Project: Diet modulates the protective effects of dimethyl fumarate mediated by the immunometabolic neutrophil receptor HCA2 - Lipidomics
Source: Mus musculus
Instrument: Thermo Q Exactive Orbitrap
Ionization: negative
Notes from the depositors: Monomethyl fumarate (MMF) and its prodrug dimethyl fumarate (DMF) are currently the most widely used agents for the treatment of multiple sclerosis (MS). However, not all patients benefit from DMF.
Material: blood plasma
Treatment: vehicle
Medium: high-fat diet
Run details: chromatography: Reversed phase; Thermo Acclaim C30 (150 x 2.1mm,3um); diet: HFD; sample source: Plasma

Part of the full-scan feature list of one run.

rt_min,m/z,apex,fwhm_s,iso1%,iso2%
15.23,680.577,3.3e5,12,-,-
15.23,936.674,3.3e5,16,68,16
15.23,868.690,2.9e5,9,57,-
15.23,707.596,2.9e5,12,-,-
15.23,912.634,2.3e5,27,-,-
15.23,1778.313,1.9e5,12,-,-
15.23,680.620,1.8e5,20,42,-
15.23,1443.548,1.7e5,22,56,-
15.23,784.620,1.6e5,17,27,-
15.23,1709.321,1.6e5,16,-,-
15.23,1511.536,1.5e5,19,48,-
15.23,1058.637,1.5e5,11,77,-
15.23,896.681,1.3e5,12,66,-
15.23,682.574,1.2e5,12,-,-
15.23,936.615,1.2e5,9,-,-
15.23,1048.608,1.0e5,13,-,-
15.23,1004.663,9.7e4,11,-,-
15.23,938.611,9.5e4,9,-,-
15.23,1914.291,9.4e4,9,-,-
15.23,972.569,9.3e4,9,-,-
15.23,1365.530,8.3e4,22,-,-
15.23,1126.624,7.4e4,11,-,-
15.23,1132.589,6.5e4,16,-,-
15.23,1579.523,6.1e4,16,-,-
15.23,1433.518,5.6e4,27,-,-
15.28,1239.832,4.4e5,13,60,28
15.28,1193.827,1.9e5,11,82,29
15.28,772.588,1.8e5,27,49,-
15.28,691.569,1.4e5,9,-,-
15.28,1307.819,1.3e5,9,-,-
15.28,654.605,1.1e5,18,-,-
15.28,1375.806,5.9e4,9,-,-
15.33,746.572,8.2e4,9,-,-
15.33,1064.603,7.9e4,27,87,-
15.35,776.562,1.8e5,12,63,-
15.35,994.730,1.7e5,12,67,-
15.35,824.664,9.6e4,9,-,-
15.35,966.571,4.1e4,68,-,-
15.39,1096.531,2.2e5,12,50,-
15.39,1496.922,2.0e5,15,91,-
15.39,794.609,1.2e5,12,-,-
15.39,913.633,7.7e4,21,-,-
15.39,1144.529,6.1e4,10,-,-
15.39,888.615,5.3e4,12,-,-
15.42,964.634,6.9e5,13,51,19
15.42,618.584,5.8e5,10,41,24
15.42,1076.837,4.8e5,13,75,-
15.42,842.675,4.0e5,13,53,-
15.42,892.568,3.8e5,15,62,17
15.42,960.556,3.7e5,12,49,-
15.42,1028.544,2.7e5,12,43,-
15.42,910.598,2.3e5,10,-,-
15.42,1032.620,2.2e5,13,49,-
15.42,872.582,2.1e5,12,55,-
15.42,681.580,1.9e5,12,-,-
15.42,942.636,1.9e5,10,63,-
15.42,1485.924,1.9e5,12,48,-
15.42,654.562,1.8e5,10,-,-
15.42,944.557,1.8e5,10,48,106
15.42,912.596,1.8e5,8,-,-
15.42,765.605,1.7e5,10,-,-
15.42,1164.517,1.5e5,12,51,-
15.42,1100.607,1.3e5,13,-,-
15.42,905.684,1.3e5,13,-,-
15.42,940.570,1.2e5,10,57,-
15.42,1232.504,1.1e5,12,-,-
15.42,1008.558,1.0e5,10,-,-
15.42,1300.489,8.2e4,10,-,-
15.42,886.616,8.0e4,14,-,-
15.42,1182.609,7.1e4,14,-,-
15.42,1168.596,6.9e4,11,-,-
15.42,814.555,5.8e4,9,-,-
15.42,1368.478,5.4e4,10,-,-
15.42,1236.584,4.9e4,10,-,-
15.42,1240.663,4.4e4,12,-,-
15.48,750.546,7.3e5,11,45,14
15.48,814.679,5.7e5,12,54,15
15.48,968.714,5.5e5,11,63,24
15.48,866.630,4.5e5,14,49,-
15.48,890.629,2.2e5,14,49,-
15.48,1036.701,2.2e5,11,-,-
15.48,978.645,1.8e5,14,62,29
15.48,850.650,1.1e5,14,-,-
15.48,1046.633,1.1e5,12,45,-
15.48,934.617,1.0e5,12,49,-
15.48,1642.343,1.0e5,11,-,-
15.48,1777.308,9.1e4,9,-,-
15.48,880.690,8.4e4,9,-,-
15.48,852.650,8.3e4,12,-,-
15.48,1114.620,5.7e4,14,80,-
15.48,1528.524,4.6e4,24,-,-
15.48,852.577,3.9e4,62,-,-
15.53,1265.601,4.4e5,17,66,29
15.53,894.661,2.8e5,21,48,-
15.53,1051.610,1.4e5,17,-,-
15.53,915.636,1.3e5,17,-,-
15.53,983.622,1.3e5,17,-,-
15.53,1075.657,1.1e5,31,-,-
15.53,1211.632,1.1e5,25,63,-
15.53,1187.585,1.1e5,17,-,-
15.53,1323.558,8.5e4,23,-,-
15.53,1483.583,7.8e4,32,89,-
15.53,1146.613,7.7e4,17,72,-
15.53,1671.358,7.7e4,8,97,-
15.53,2011.287,7.2e4,12,-,-
15.53,1008.671,6.3e4,37,-,-
15.53,1459.533,6.3e4,25,82,71
15.53,1807.328,6.3e4,8,104,-
15.53,1738.341,5.9e4,12,110,-
15.53,1943.302,5.9e4,8,-,-
15.53,1874.311,5.9e4,12,115,-
15.53,1002.605,5.6e4,15,84,-
15.53,901.704,5.3e4,20,-,-
15.53,2146.260,4.9e4,10,113,-
15.53,987.635,4.4e4,10,-,-
15.53,1250.594,4.4e4,11,-,-
15.57,1129.627,7.2e5,19,66,30
15.57,1197.615,6.1e5,17,59,29
15.57,1333.589,3.3e5,19,63,35
15.57,1469.564,1.7e5,19,69,-
15.57,1537.552,1.4e5,19,65,-
15.57,1143.644,1.2e5,27,65,30
15.57,814.599,1.2e5,15,55,-
15.57,1279.618,1.1e5,23,68,30
15.57,1347.605,1.1e5,17,55,-
15.57,1415.592,1.1e5,26,69,-
15.57,1391.547,7.7e4,15,76,57
15.57,1282.588,7.7e4,18,-,-
15.57,1078.626,7.6e4,21,-,-
15.57,1010.640,7.4e4,17,63,-
15.57,1214.600,7.3e4,15,48,-
15.57,908.678,5.6e4,11,-,-
15.57,962.649,4.7e4,18,-,-
15.57,1472.577,4.1e4,15,-,-
15.57,1674.531,4.0e4,15,-,-
15.59,1401.576,2.4e5,17,73,37
15.59,1161.737,1.5e5,17,76,37
15.59,1119.596,1.3e5,19,-,-
15.59,1605.539,9.2e4,15,76,50
15.59,1255.571,8.7e4,17,-,-
15.59,874.665,7.3e4,14,50,-
15.59,1418.562,6.0e4,12,-,-
15.59,942.653,5.6e4,8,-,-
15.59,1350.574,5.5e4,12,-,-
15.59,1527.523,5.4e4,14,-,-
15.59,1191.597,5.2e4,13,-,-
15.59,1486.557,4.9e4,12,-,-
15.59,1070.592,4.7e4,8,-,-
15.59,1619.554,4.5e4,22,-,-
15.59,1123.611,4.5e4,9,-,-
15.59,1183.719,4.3e4,13,-,-
15.59,946.692,4.2e4,11,74,-
15.59,1595.509,4.1e4,26,-,-
15.62,527.481,1.9e5,11,-,-
15.62,1551.569,6.1e4,19,-,-
15.62,1055.622,4.3e4,12,-,-
15.62,827.567,4.3e4,67,-,-
15.62,1327.571,4.0e4,13,-,-
15.65,1187.753,8.1e4,18,71,-
15.65,942.853,5.0e4,23,-,-
15.65,1451.862,4.6e4,8,81,-
15.68,1496.922,5.9e5,11,78,41
15.68,792.593,1.4e5,11,62,-
15.68,1564.910,8.4e4,10,95,-
15.68,1383.875,8.0e4,11,93,-
15.68,640.591,8.0e4,14,48,-
15.68,1632.892,5.6e4,8,-,-
15.68,527.383,5.3e4,9,-,-
15.68,842.630,4.7e4,13,-,-
15.68,795.610,4.6e4,9,-,-
15.68,668.622,4.3e4,8,-,-
15.71,864.614,2.6e5,12,56,-
15.71,822.602,6.1e4,9,-,-
15.71,594.585,5.9e4,9,-,-
15.71,1362.564,4.7e4,14,-,-
15.71,932.602,4.6e4,10,78,-
15.71,805.581,4.6e4,39,-,-
15.75,700.604,3.4e5,12,-,-
15.75,874.598,2.7e5,23,45,-
15.75,637.591,2.4e5,12,-,-
15.75,727.623,1.8e5,12,46,-
15.75,942.585,1.2e5,23,66,-
15.75,702.602,1.2e5,7,-,-
15.75,1078.560,1.1e5,18,40,-
15.75,1010.573,1.1e5,18,58,25
15.75,873.702,9.7e4,22,-,-
15.75,1007.670,9.7e4,31,-,-
15.75,1146.547,6.2e4,18,64,-
15.75,754.659,6.1e4,12,-,-
15.75,778.620,4.9e4,10,-,-
15.75,1214.537,4.9e4,18,-,-
15.75,1004.729,4.7e4,10,-,-
15.75,802.486,3.9e4,31,-,-
15.78,833.678,7.0e5,16,49,13
15.78,871.696,5.8e5,20,-,-
15.78,752.562,4.1e5,12,46,13
15.78,1036.755,2.9e5,12,62,18
15.78,954.645,2.8e5,18,58,18
15.78,726.547,2.5e5,12,45,12
15.78,970.731,2.1e5,12,61,-
15.78,1022.633,1.8e5,20,55,24
15.78,939.683,1.7e5,33,59,-
15.78,901.665,1.5e5,16,47,-
15.78,944.715,1.4e5,10,56,-
15.78,1090.620,1.3e5,18,57,-
15.78,1158.608,1.2e5,14,53,21
15.78,990.750,1.1e5,12,69,-
15.78,773.655,1.0e5,16,57,-
15.78,969.653,9.7e4,18,53,-
15.78,1104.742,9.6e4,10,80,-
15.78,1039.722,8.5e4,10,43,-
15.78,591.586,8.4e4,10,-,-
15.78,1226.595,8.3e4,16,60,-
15.78,826.637,7.7e4,20,52,-
15.78,654.583,7.5e4,8,-,-
15.78,1038.716,7.1e4,10,-,-
15.78,1294.580,6.6e4,14,69,-
15.78,811.673,6.5e4,18,-,-
15.78,1105.626,6.2e4,12,-,-
15.78,990.649,5.8e4,8,-,-
15.78,627.562,5.7e4,8,-,-
15.78,918.586,5.5e4,12,-,-
15.78,1172.730,5.3e4,8,-,-
15.78,1174.691,5.1e4,8,-,-
15.78,1054.561,4.4e4,9,-,-
15.78,1241.600,4.3e4,12,-,-
15.78,1012.701,3.9e4,10,-,-
15.80,782.610,5.4e5,12,45,13
15.80,808.670,4.4e5,12,50,23
15.80,678.608,3.6e5,9,41,9
15.80,632.601,2.0e5,9,49,-
15.80,922.659,1.5e5,9,52,29
15.80,850.598,1.2e5,12,49,-
15.80,695.597,1.1e5,9,-,-
15.80,668.578,9.4e4,9,-,-
15.80,744.594,7.7e4,14,-,-
15.80,1037.641,7.0e4,16,59,-
15.80,692.622,6.1e4,21,-,-
15.80,986.573,4.8e4,9,-,-
15.80,646.617,4.0e4,12,-,-
15.80,497.139,4.0e4,79,-,-
15.84,812.665,2.2e5,12,45,-
15.84,892.647,1.0e5,24,-,-
15.84,856.623,6.6e4,10,-,-
15.84,1173.613,4.6e4,12,-,-
15.88,816.615,3.3e5,15,50,-
15.88,808.620,2.1e5,23,-,-
15.88,884.602,7.2e4,11,-,-
15.88,876.609,4.9e4,14,-,-
15.88,728.861,4.1e4,20,-,-
15.88,996.825,4.0e4,17,-,-
15.90,798.596,2.3e5,12,60,17
15.90,752.604,2.2e5,12,61,-
15.90,800.516,1.8e5,12,40,85
15.90,698.632,1.2e5,12,57,-
15.90,804.577,8.2e4,70,-,-
15.90,804.512,6.3e4,8,-,-
15.90,761.644,5.8e4,8,-,-
15.94,728.644,4.6e5,12,44,13
15.94,932.794,2.8e5,14,72,-
15.94,766.555,1.0e5,12,43,85
15.94,1081.669,8.7e4,15,60,-
15.94,790.600,7.0e4,27,-,-
15.94,884.673,4.7e4,15,-,-
15.94,1285.625,3.9e4,15,-,-
15.98,958.684,2.9e5,12,50,-
15.98,830.674,2.3e5,9,-,-
15.98,945.690,2.2e5,13,72,24
15.98,1063.655,2.1e5,16,56,15
15.98,1131.642,2.1e5,18,59,17
15.98,880.667,1.9e5,10,51,48
15.98,794.607,1.6e5,12,48,-
15.98,994.730,1.2e5,9,58,-
15.98,1013.678,1.2e5,13,59,-
15.98,1026.673,1.1e5,12,47,-
15.98,784.669,1.1e5,9,-,-
15.98,1338.577,1.0e5,18,57,-
15.98,817.679,1.0e5,13,-,-
15.98,840.614,7.9e4,12,-,-
15.98,907.687,7.6e4,10,-,-
15.98,1515.523,7.2e4,21,82,65
15.98,1111.607,6.5e4,15,-,-
15.98,1149.649,6.4e4,13,-,-
15.98,1217.637,6.0e4,12,-,-
15.98,1175.816,5.5e4,9,-,-
15.98,1297.626,5.5e4,16,66,-
15.98,1161.653,5.4e4,14,-,-
15.98,1365.614,5.3e4,14,-,-
15.98,1325.573,4.5e4,16,-,-
15.98,1315.570,4.3e4,14,-,-
15.98,1417.604,4.1e4,20,-,-
15.98,1651.495,4.0e4,20,-,-
16.04,1253.602,7.3e5,18,61,21
16.04,1321.589,5.9e5,18,57,23
16.04,652.590,4.7e5,13,40,8
16.04,1457.565,3.1e5,18,61,23
16.04,606.584,2.7e5,13,44,-
16.04,728.562,2.7e5,10,48,-
16.04,1039.612,2.3e5,16,52,38
16.04,903.637,2.2e5,16,55,37
16.04,1782.329,2.2e5,11,94,55
16.04,971.624,2.2e5,15,53,40
16.04,1199.631,2.1e5,16,63,18
16.04,1850.310,2.0e5,11,99,53
16.04,1714.340,2.0e5,11,90,57
16.04,1335.606,2.0e5,18,60,-
16.04,1107.599,2.0e5,16,69,46
16.04,1267.618,1.9e5,18,63,-
16.04,896.677,1.8e5,24,-,-
16.04,995.667,1.8e5,16,63,-
16.04,1646.354,1.7e5,11,109,47
16.04,1918.300,1.6e5,11,104,64
16.04,862.668,1.5e5,16,50,-
16.04,868.690,1.5e5,11,59,-
16.04,1403.593,1.5e5,20,58,-
16.04,998.642,1.4e5,16,46,-
16.04,1134.616,1.4e5,16,57,-
16.04,928.683,1.3e5,16,34,-
16.04,1379.547,1.3e5,18,56,54
16.04,1066.628,1.3e5,16,49,-
16.04,962.725,1.3e5,10,-,-
16.04,1202.603,1.3e5,18,52,-
16.04,1311.560,1.3e5,18,78,50
16.04,836.653,1.2e5,26,68,30
16.04,1986.285,1.2e5,11,117,63
16.04,2054.270,1.2e5,11,131,64
16.04,1539.568,1.2e5,18,61,-
16.04,2122.257,1.1e5,11,111,66
16.04,1221.822,1.1e5,9,83,-
16.04,930.655,1.0e5,16,40,-
16.04,946.736,9.9e4,10,59,-
16.04,776.562,9.0e4,9,-,-
16.04,2190.245,8.9e4,12,94,63
16.04,642.561,8.4e4,14,-,-
16.04,889.707,8.3e4,19,-,-
16.04,1661.530,7.5e4,21,76,-
16.04,1406.564,7.2e4,18,70,-
16.04,1474.548,6.8e4,24,-,-
16.04,1094.666,6.7e4,11,-,-
16.04,2259.244,6.7e4,12,75,-
16.04,1179.598,6.3e4,14,-,-
16.04,975.636,5.7e4,12,-,-
16.04,1247.582,5.7e4,12,-,-
16.04,1025.679,5.6e4,14,-,-
16.04,1093.667,5.2e4,14,-,-
16.04,1043.622,5.2e4,14,-,-
16.04,1461.554,5.2e4,20,-,-
16.04,934.617,5.0e4,12,-,-
16.04,1229.638,4.8e4,16,80,-
16.04,1585.510,4.7e4,17,-,-
16.04,853.641,4.7e4,9,-,-
16.04,1451.545,4.6e4,12,-,-
16.04,957.690,4.3e4,14,-,-
16.04,1065.615,3.8e4,12,-,-
16.07,1389.576,4.2e5,18,56,25
16.07,866.630,2.9e5,14,51,-
16.07,1525.551,2.2e5,18,67,27
16.07,744.558,1.8e5,10,38,-
16.07,1175.586,1.7e5,18,67,50
16.07,1243.574,1.6e5,18,56,41
16.07,1593.539,1.4e5,20,70,29
16.07,1471.580,1.4e5,20,69,-
16.07,1270.589,1.2e5,16,54,-
16.07,694.637,1.1e5,12,-,-
16.07,669.580,1.0e5,16,43,-
16.07,1447.534,8.3e4,21,75,71
16.07,920.676,7.4e4,24,74,-
16.07,1583.504,5.8e4,20,-,-
16.07,1675.544,5.6e4,18,-,-
16.07,936.674,5.6e4,14,54,-
16.07,740.644,5.5e4,10,-,-
16.07,1542.537,4.8e4,18,62,-
16.07,1529.541,4.0e4,26,-,-
16.10,541.464,8.3e4,22,44,-
16.12,1607.555,7.9e4,20,-,-
16.12,948.705,5.0e4,20,-,-
16.12,1729.518,4.7e4,18,60,-
16.12,1393.561,4.4e4,16,-,-
16.15,714.627,6.2e4,14,41,-
16.15,666.607,5.4e4,11,-,-
16.17,668.622,1.5e5,14,38,-
16.21,876.614,4.2e5,11,51,16
16.21,944.601,2.1e5,11,57,16
16.21,832.622,2.1e5,12,59,-
16.21,1012.589,1.8e5,13,66,19
16.21,1080.576,1.3e5,13,65,19
16.21,1148.565,9.8e4,13,61,-
16.21,1284.537,7.3e4,10,57,-
16.21,1216.550,7.1e4,13,79,-
16.21,1352.525,4.9e4,10,-,-
16.24,859.662,7.5e5,10,47,16
16.24,978.651,2.9e5,12,56,20
16.24,886.703,2.7e5,10,51,23
16.24,699.503,1.9e5,10,45,-
16.24,900.610,1.5e5,12,56,-
16.24,856.692,1.4e5,10,-,-
16.24,1090.853,1.2e5,10,57,32
16.24,1046.639,1.2e5,10,61,32
16.24,968.599,9.4e4,12,56,-
16.24,730.578,9.0e4,12,-,-
